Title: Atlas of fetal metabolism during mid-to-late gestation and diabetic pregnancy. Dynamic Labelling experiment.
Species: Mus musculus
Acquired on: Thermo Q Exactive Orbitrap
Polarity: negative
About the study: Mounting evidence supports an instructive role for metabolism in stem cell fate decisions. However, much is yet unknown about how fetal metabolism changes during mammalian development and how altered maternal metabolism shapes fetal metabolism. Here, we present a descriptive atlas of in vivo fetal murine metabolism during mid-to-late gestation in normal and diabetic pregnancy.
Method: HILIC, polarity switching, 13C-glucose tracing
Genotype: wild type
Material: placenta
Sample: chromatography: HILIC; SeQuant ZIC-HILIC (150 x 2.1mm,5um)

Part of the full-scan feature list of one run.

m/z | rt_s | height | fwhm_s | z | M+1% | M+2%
136.9412 | 1380 | 3.1e5 | 16 | - | - | -
254.9177 | 1380 | 3.1e5 | 17 | - | - | -
250.9463 | 1380 | 3.0e5 | 17 | - | - | -
194.9507 | 1380 | 2.6e5 | 16 | - | - | -
297.1514 | 1380 | 2.5e5 | 10 | - | - | -
148.9508 | 1380 | 2.0e5 | 10 | - | - | -
269.2472 | 1380 | 1.8e5 | 10 | - | - | -
135.9434 | 1384 | 1.2e6 | 17 | - | - | -
137.9388 | 1384 | 4.6e5 | 13 | - | - | -
206.0452 | 1384 | 4.3e5 | 30 | 1 | 5 | -
336.3255 | 1387 | 3.7e5 | 10 | 1 | 21 | -
205.1582 | 1390 | 3.3e5 | 13 | - | - | -
94.9790 | 1421 | 1.9e6 | 45 | - | - | -
106.0394 | 1449 | 7.9e5 | 125 | - | - | -
101.0592 | 1566 | 5.3e5 | 28 | - | - | -
101.0592 | 1651 | 5.3e5 | 41 | - | - | -
